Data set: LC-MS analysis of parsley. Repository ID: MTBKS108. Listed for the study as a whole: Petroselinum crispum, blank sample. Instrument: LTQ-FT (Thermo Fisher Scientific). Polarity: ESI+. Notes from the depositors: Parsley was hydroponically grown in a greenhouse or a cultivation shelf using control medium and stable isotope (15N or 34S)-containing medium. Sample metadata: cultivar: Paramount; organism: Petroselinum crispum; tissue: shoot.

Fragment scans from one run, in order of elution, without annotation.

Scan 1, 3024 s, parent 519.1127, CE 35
strong (>30%): 271.0969 272.0477 434.0794
medium (5-30%): 433.0770
weak (<5%): 476.1885 502.1401

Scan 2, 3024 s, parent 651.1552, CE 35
strong (>30%): 271.0173 519.0231
medium (5-30%): 433.1518 565.0156
weak (<5%): 403.2074 475.1249

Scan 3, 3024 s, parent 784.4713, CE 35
strong (>30%): 748.9951
medium (5-30%): 235.0559 278.9432 322.9282 367.1608 410.8860 455.0558
weak (<5%): 265.1440 397.0630 498.5706 499.2230 542.4881 543.1503 575.1210 586.9224 631.0984 663.0327 706.3398

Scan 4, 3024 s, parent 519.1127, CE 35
strong (>30%): 271.0892 272.0977 273.0363 435.1227
medium (5-30%): 433.0533 434.2626 477.2009 503.0981

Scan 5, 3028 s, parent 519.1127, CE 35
strong (>30%): 271.0013 272.0773
medium (5-30%): 433.3068 434.0726 476.1573
weak (<5%): 502.0620

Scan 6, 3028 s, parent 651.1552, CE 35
strong (>30%): 271.0817 519.0105
medium (5-30%): 564.9872
weak (<5%): 433.0216 475.1223

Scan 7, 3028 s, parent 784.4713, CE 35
strong (>30%): 749.1440
medium (5-30%): 234.9163 279.0758 323.0311 367.0976 410.9454 454.9936 499.1896 543.0623 631.0552 748.5125
weak (<5%): 498.3751 574.7485 586.9429 662.9953 705.4919 707.0956 730.9211

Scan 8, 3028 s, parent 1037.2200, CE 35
strong (>30%): 604.4957 619.6840 678.5090 712.7982 782.3346 923.4504 961.4370 1018.5597
medium (5-30%): 730.6921 1019.5298

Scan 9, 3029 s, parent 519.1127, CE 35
strong (>30%): 271.0648 272.0604 273.0918 435.1029
medium (5-30%): 433.0289 434.3221 477.1030 503.1036

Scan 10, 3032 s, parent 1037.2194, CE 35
strong (>30%): 523.0052 595.5558 599.0995 685.2902 766.6908 874.6536 948.5908 961.7035

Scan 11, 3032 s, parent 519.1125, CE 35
strong (>30%): 271.0812 272.0810 273.1474 435.0814
medium (5-30%): 433.0793 434.0625 477.1590 503.1049

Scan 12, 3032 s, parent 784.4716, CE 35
strong (>30%): 749.0840
medium (5-30%): 235.0703 278.8789 323.0121 367.0573 410.9387 455.0461 498.9703 631.2568 748.4296
weak (<5%): 233.0300 352.9977 453.1068 543.0242 584.8220 587.0209 630.5547 706.8564

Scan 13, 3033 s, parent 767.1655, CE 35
strong (>30%): 301.0835 549.1193
medium (5-30%): 681.0874 748.9750
weak (<5%): 258.1061 285.9979 463.1231 505.1003 519.1020 531.0446 723.1375

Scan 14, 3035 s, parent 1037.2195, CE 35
strong (>30%): 750.4209 811.1226 860.8942 1019.4471
medium (5-30%): 873.3324 883.3390

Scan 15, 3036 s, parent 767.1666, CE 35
strong (>30%): 301.0433 549.0698
medium (5-30%): 258.1605 681.1455 748.9144
weak (<5%): 286.0652 463.1688 505.1301 519.2294 531.0826 723.1677

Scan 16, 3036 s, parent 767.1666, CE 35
strong (>30%): 301.0959 302.0549 549.0844 550.0876 682.0969
medium (5-30%): 258.0419 464.0621 520.2142 681.0978 724.1077 750.1815
weak (<5%): 259.0760 286.0758 287.1110 463.0734 505.1674 506.2330 519.1701

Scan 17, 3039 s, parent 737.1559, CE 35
strong (>30%): 271.0436 605.1255
medium (5-30%): 519.1000
weak (<5%): 403.2541 561.1033 651.0467

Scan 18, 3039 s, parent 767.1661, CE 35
strong (>30%): 301.0735 549.1334
medium (5-30%): 258.1431 463.0822 681.1603
weak (<5%): 286.1944 505.1939 519.0574 531.1054 723.1412 749.1547

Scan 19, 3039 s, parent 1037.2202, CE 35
strong (>30%): 857.2952 862.0039 933.9261 986.1488 995.7563 1001.1973
medium (5-30%): 454.9667 515.0748 518.6651 556.3778 591.0421 629.3004 763.1504 783.3655 817.3510 906.1730 963.5526 1019.6001

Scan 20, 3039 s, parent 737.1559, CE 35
strong (>30%): 271.0595 605.0961 606.0772
medium (5-30%): 272.1245 519.1299 520.1714 561.1715 651.0938
weak (<5%): 403.1857 562.2142 652.1050

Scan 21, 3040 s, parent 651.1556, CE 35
strong (>30%): 271.0717 272.0573 519.1973 520.0951
medium (5-30%): 433.1415 434.1587 566.0632
weak (<5%): 404.1960 475.1739 476.3046 502.1401 565.1983 634.2208

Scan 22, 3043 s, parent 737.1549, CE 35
strong (>30%): 271.0156 605.1063
medium (5-30%): 519.1113 561.2370
weak (<5%): 651.0090

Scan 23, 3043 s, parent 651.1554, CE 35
strong (>30%): 271.1549 272.0989 519.0875 520.0922
medium (5-30%): 434.1579 566.0554
weak (<5%): 403.2768 433.0630 476.1471 565.1046

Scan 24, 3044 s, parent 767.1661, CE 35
strong (>30%): 301.0844 302.1136 549.2614 550.0799
medium (5-30%): 258.0635 464.1662 520.2230 636.1909 681.1073 682.1376 724.0250 750.2095
weak (<5%): 259.1526 286.0561 287.0481 463.1677 506.1911 519.2079

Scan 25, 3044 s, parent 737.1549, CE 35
strong (>30%): 271.0997 605.1325 606.1691
medium (5-30%): 272.2074 519.1120 520.1661 651.1082
weak (<5%): 403.1646 561.1339 562.1791 652.1356

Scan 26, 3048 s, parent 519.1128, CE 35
strong (>30%): 271.0838
medium (5-30%): 433.1273
weak (<5%): 475.0989 501.2100

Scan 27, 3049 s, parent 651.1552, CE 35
strong (>30%): 271.0942 272.0885 519.0901 520.1042
medium (5-30%): 434.2006 566.0663
weak (<5%): 404.1833 433.1627 475.0456 476.1144 502.1824 564.9527

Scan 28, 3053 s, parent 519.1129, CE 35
strong (>30%): 271.0623
medium (5-30%): 433.0701
weak (<5%): 475.1097

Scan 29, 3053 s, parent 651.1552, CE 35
strong (>30%): 271.0782 519.0632
medium (5-30%): 433.0161 565.0823
weak (<5%): 475.1663

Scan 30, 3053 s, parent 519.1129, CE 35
strong (>30%): 271.1616 272.0961
medium (5-30%): 433.0757 434.0500
weak (<5%): 475.1102 476.1824

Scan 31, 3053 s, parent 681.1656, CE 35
strong (>30%): 301.0831 549.0989
medium (5-30%): 286.0826 595.0907
weak (<5%): 258.1108 463.0716 505.1476

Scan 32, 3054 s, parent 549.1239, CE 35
strong (>30%): 301.0590
medium (5-30%): 463.0759 505.1729
weak (<5%): 531.0156

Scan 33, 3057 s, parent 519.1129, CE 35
strong (>30%): 271.0854
medium (5-30%): 433.0053

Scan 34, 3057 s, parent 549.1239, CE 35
strong (>30%): 301.0832
medium (5-30%): 463.1195 505.0441
weak (<5%): 531.1199

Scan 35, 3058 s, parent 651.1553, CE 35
strong (>30%): 271.0331 519.1069
medium (5-30%): 433.0618 565.1367
weak (<5%): 403.0622 475.1701

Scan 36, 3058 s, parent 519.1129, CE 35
strong (>30%): 271.0693 272.0867
medium (5-30%): 433.0635 434.0628

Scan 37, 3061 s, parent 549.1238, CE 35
strong (>30%): 301.0941
medium (5-30%): 463.0391 505.1761
weak (<5%): 531.2031

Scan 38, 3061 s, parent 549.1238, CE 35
strong (>30%): 301.1783
medium (5-30%): 302.1345 463.0804
weak (<5%): 464.0783 505.0770 531.0850

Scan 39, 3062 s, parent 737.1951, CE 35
strong (>30%): 271.0233 519.1232
medium (5-30%): 433.1454 605.1198
weak (<5%): 475.1013 489.2343 651.0549

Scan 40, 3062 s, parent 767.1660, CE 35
strong (>30%): 301.1029 549.0758 635.1526
medium (5-30%): 681.0683
weak (<5%): 258.0896 286.0565 343.2115 463.1738 519.2151 591.1226 748.9205

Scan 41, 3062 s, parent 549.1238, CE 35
strong (>30%): 301.1482 302.1274 464.1213
medium (5-30%): 303.2061 463.2471 465.0452 506.1339
weak (<5%): 507.1993 532.0521

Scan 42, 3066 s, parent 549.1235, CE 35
strong (>30%): 301.0675
medium (5-30%): 302.0881 463.1066 464.0750 505.1127
weak (<5%): 531.0749

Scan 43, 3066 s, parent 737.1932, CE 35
strong (>30%): 271.0496 519.1008
medium (5-30%): 433.0253 651.1490
weak (<5%): 475.1983 489.2180 605.0778

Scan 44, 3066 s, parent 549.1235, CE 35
strong (>30%): 301.1218 302.1761 303.1492 465.1840
medium (5-30%): 463.0942 464.1932 506.1439 507.2032 533.0154
weak (<5%): 532.0920

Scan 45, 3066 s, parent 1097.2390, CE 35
strong (>30%): 516.0931 652.0709 711.0727 734.7271 826.7169 849.0659 877.5464 921.4525 1017.8827 1036.6024 1052.7671 1053.6033 1078.5603
medium (5-30%): 499.2639 712.5541 859.5782 929.5592 965.2283

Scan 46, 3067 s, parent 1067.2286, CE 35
strong (>30%): 560.3666 625.6257 632.3453 651.6190 710.3279 847.4047 890.6537 891.3154 904.1766 938.5332 992.3815 1022.4241 1023.5602 1048.1984
medium (5-30%): 564.8807 729.2882 887.2156

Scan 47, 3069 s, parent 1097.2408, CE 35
strong (>30%): 433.4385 529.4011 561.0136 812.3939 877.1304 880.2552 918.9832 921.1466 921.8864 933.3608 1052.4724 1053.5012
medium (5-30%): 434.5196 553.5242 652.1420 917.3102 1037.9363

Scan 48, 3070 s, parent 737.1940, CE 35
strong (>30%): 271.0576 519.0814
medium (5-30%): 433.1345 489.1349 651.1489
weak (<5%): 475.1981 605.0823

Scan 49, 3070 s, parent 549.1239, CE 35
strong (>30%): 301.1653 302.1772 303.1054 465.0947
medium (5-30%): 463.0276 464.0392 507.1434 533.1967
weak (<5%): 506.4509

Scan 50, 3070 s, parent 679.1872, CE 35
strong (>30%): 271.1066 522.2055 647.4157 660.3216
medium (5-30%): 323.1415 327.0533 367.0983 394.9758 502.5519 503.2820 547.0869 571.1351 628.1978 629.3051 634.3535 642.9639 646.4266 661.2788

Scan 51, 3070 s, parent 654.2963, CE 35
strong (>30%): 464.9844 482.8760
medium (5-30%): 271.0174 272.0658 273.0516 274.1235 288.9807 307.0390 323.1390 363.1624 425.0359 428.9800 443.0582 446.8674 521.2171 522.1089 636.2311
weak (<5%): 338.9236

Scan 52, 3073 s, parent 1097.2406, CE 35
strong (>30%): 1052.5034 1053.7390 1078.6239
medium (5-30%): 383.0656 680.4554 734.6575 877.4343 916.4679 965.4027 977.8063 1010.4327 1064.5928

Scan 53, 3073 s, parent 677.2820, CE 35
strong (>30%): 659.1576
medium (5-30%): 271.0879 627.2857 645.0903
weak (<5%): 305.2309 499.4607 500.3812 501.1624 522.2546 626.6573 632.9399 640.2353 641.3204 643.8613

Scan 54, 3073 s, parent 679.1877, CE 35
strong (>30%): 271.1581 647.3267 661.1931
medium (5-30%): 288.0492 301.2280 341.3274 379.1585 490.3247 503.2047 522.1993 593.2891 616.9062 619.1156 629.4556 635.1304 642.9021 660.3895 669.9654

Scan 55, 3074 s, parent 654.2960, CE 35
strong (>30%): 465.0311 482.8353
medium (5-30%): 271.0465 272.0830 273.0399 274.1808 289.0002 307.0107 323.1145 425.0630 428.9401 443.0316 446.4266 447.0769 520.1406 521.1143 522.1775 610.3813

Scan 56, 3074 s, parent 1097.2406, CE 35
strong (>30%): 922.1818 1012.6287 1053.5809 1054.2856 1079.3503 1080.1257
medium (5-30%): 515.5598 556.3875 564.3403 710.0083 778.3606 800.0634 828.4227 849.9816 880.4585 917.6390 935.9590 1062.7795

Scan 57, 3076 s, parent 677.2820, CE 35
strong (>30%): 659.2831
medium (5-30%): 271.1011 447.1526 501.2946 627.2256 645.3002 658.5767
weak (<5%): 305.1134 385.0938 429.0502 465.0924 494.0298 500.4575 545.1409 633.2310 640.2613 641.1838 647.2521

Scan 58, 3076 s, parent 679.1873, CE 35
strong (>30%): 271.1430 522.1968 635.2235 647.2996 660.2870 661.3909
medium (5-30%): 301.2153 353.9945 373.2705 400.9499 464.4185 490.4958 508.0367 540.3277 547.0461 593.1962 628.2491 629.2044

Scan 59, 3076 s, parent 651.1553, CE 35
strong (>30%): 271.0920 272.0497 519.1056 520.1486
medium (5-30%): 434.0871 566.0391
weak (<5%): 433.1111 476.1565 565.1281

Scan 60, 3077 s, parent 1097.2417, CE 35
strong (>30%): 1042.9415 1053.5046 1054.5549 1065.3774
medium (5-30%): 419.3062 456.2813 595.5549 723.1196 743.2172 828.1973 878.4382 897.9979 915.3927 922.5774 935.0962 942.6980 1079.4160 1080.2048
